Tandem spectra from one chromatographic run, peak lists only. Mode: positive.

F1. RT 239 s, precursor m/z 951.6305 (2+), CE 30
166.1591 8
184.0740 10
184.1694 7
202.1072 10
284.1862 5
285.1827 4
302.1954 5
385.2690 18
467.3450 7
485.2861 5
517.3557 4
617.9010 5
618.4049 5
658.9406 9
659.4462 7
668.4467 6
759.4995 9
759.9980 8
800.5339 7
801.0389 7
951.6323 100
1151.7411 7
1152.7352 6
1434.9150 10
1435.8928 8
1718.0944 11
1719.0691 15
1720.0956 6

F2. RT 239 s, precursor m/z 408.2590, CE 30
89.0598 69
95.0862 48
115.0745 47
142.9526 42
146.0027 49
183.8538 41
184.0741 49
193.0001 44
195.1223 100

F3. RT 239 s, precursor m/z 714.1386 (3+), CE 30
166.1587 2
184.0732 100
184.1693 3
185.0764 6
202.1070 5
284.1869 2
285.1821 3
312.7158 2
341.2422 3
375.7665 3
423.3222 2
454.3036 4
476.3148 4
485.2862 3
628.4178 3
714.1401 27
868.5463 3

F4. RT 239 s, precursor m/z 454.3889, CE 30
94.1124 38
109.0894 48
110.0960 53
184.0735 56
345.2770 50
436.3578 63
454.3894 100

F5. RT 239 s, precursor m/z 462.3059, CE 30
51.3184 46
88.1120 100
102.1280 85
143.6395 49
201.8068 46

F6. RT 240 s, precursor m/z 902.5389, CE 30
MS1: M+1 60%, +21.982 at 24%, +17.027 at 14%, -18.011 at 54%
184.0732 100
185.0768 3
902.5437 2

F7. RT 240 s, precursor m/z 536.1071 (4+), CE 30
150.1840 18
166.1587 26
168.0002 18
181.4248 17
184.0739 73
184.1321 22
202.1078 66
216.1224 32
227.1266 17
250.1564 19
312.7173 26
313.2112 25
325.7247 30
334.7298 22
367.2584 17
391.7400 26
437.9695 19
464.9583 27
465.3000 28
476.3165 21
492.3237 28
506.6713 22
517.3570 76
517.8635 51
518.3621 34
536.1061 100
585.3770 28
696.4506 29

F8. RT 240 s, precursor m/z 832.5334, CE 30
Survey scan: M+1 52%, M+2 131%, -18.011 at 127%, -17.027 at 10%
124.9994 2
184.0731 100
744.4437 4
832.5286 2

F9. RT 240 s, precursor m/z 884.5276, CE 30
124.9996 2
184.0732 100
185.0760 3
701.4708 4

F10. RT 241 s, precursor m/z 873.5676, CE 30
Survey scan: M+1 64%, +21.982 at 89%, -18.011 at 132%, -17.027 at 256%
125.0001 3
184.0731 100
185.0769 9
691.4577 2
785.4801 2
873.5604 3

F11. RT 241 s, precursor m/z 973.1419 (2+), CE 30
166.1585 11
184.0738 14
184.1701 22
202.1063 8
214.2069 5
302.1969 8
346.6121 6
385.2711 7
498.2202 5
652.7336 6
973.1403 100
1763.0925 7

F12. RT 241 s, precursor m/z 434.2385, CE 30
88.1122 100
97.0637 48
123.0806 41
123.1177 46
153.9386 43
169.0857 49
341.7747 40

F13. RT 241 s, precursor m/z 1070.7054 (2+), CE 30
166.1585 33
184.1698 40
202.1082 13
285.1788 13
290.7814 6
341.2441 20
367.2646 12
385.2722 11
410.2962 8
423.3233 17
467.3523 10
485.2845 10
567.8594 8
636.9358 9
759.9875 8
800.5396 13
801.0378 9
901.5842 9
920.6142 8
951.6319 8
1033.7013 36
1034.7039 60
1035.7145 23
1070.7123 100
1718.0977 10
1719.0929 8

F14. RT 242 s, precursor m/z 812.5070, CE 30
86.0965 4
184.0731 100

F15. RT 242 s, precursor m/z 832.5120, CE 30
184.0732 100
185.0766 3
744.4462 5

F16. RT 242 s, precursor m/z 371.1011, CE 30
69.0416 38
69.0697 50
88.1118 63
123.1166 42
129.0364 42
184.0737 100
230.8484 37
263.1114 39
323.0141 33

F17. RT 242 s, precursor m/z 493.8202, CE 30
59.0604 46
76.9874 32
88.1117 36
95.0854 34
97.0652 41
123.1166 100
178.8520 31
199.9071 29
353.3061 50

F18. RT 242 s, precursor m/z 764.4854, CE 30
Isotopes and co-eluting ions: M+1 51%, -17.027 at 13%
86.0965 5
132.1176 3
172.2029 2
184.0731 100
185.0769 5
706.5554 2

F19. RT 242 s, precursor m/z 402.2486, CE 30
62.4825 66
63.1213 76
88.1121 86
95.5055 62
184.0742 100
250.0873 78
260.3655 75

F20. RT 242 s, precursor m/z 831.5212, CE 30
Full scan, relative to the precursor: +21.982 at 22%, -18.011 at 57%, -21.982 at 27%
125.0005 2
184.0731 100
185.0766 9

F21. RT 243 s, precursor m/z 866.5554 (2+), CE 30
166.1589 16
184.0732 62
202.1071 19
216.1228 62
284.1862 10
285.1801 12
298.2018 17
385.2708 16
485.2869 12
499.3018 12
517.3606 8
567.3661 7
617.9048 11
618.4027 8
658.9478 10
659.4455 8
675.4246 8
715.9625 8
759.4979 10
759.9932 11
768.4601 10
866.5560 100
1151.7322 9
1152.7482 7
1434.8967 12
1435.9229 8
1548.9503 11
1549.9524 12

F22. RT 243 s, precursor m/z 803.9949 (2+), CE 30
184.0732 100
185.0770 7
216.1234 6
284.6824 2
298.2003 3
621.4200 3
803.9948 11
805.6993 2
1026.6145 2

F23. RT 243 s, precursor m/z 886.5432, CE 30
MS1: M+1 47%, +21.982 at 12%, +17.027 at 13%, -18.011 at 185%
104.1071 2
125.0000 3
184.0732 100
185.0770 4

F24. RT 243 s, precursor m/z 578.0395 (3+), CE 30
202.1075 35
216.1227 48
284.1848 24
284.6841 12
285.1835 14
334.7278 36
335.2292 8
385.2715 8
391.7432 17
432.7846 9
476.3168 9
476.8202 8
485.2896 21
506.6671 15
506.9988 11
533.3356 12
567.3665 11
578.0391 100
585.3766 12
717.9599 13
718.4625 9
768.4661 8
769.4747 8
774.9728 22
775.4739 17
868.5536 12
982.5912 8
983.5995 9

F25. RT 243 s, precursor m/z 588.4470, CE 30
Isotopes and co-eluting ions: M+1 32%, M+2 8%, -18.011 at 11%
88.1120 100
93.2784 5
143.6658 5
241.5781 5
246.4238 5
272.2634 5
337.3232 5

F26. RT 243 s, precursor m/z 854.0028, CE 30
184.0732 100
185.0763 7

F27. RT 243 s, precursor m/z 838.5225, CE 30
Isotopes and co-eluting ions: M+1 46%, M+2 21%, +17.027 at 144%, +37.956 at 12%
124.9999 2
184.0732 100
185.0772 4
655.4525 4
838.5169 3

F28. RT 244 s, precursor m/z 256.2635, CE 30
50.5308 9
68.5240 9
71.8245 10
83.4206 10
100.4674 9
253.5546 9
256.2632 100

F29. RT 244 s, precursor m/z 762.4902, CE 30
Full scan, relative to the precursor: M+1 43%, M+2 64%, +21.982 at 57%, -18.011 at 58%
86.0967 4
184.0732 100
185.0772 3
202.1066 3
234.2749 2
425.6792 2
607.3516 2

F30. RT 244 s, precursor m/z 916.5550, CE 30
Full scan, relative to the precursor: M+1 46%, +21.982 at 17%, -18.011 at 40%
102.0920 2
123.1167 3
184.0732 100
202.1078 3
216.1237 3
285.1811 2

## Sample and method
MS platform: Thermo Orbitrap ID-X Tribrid
This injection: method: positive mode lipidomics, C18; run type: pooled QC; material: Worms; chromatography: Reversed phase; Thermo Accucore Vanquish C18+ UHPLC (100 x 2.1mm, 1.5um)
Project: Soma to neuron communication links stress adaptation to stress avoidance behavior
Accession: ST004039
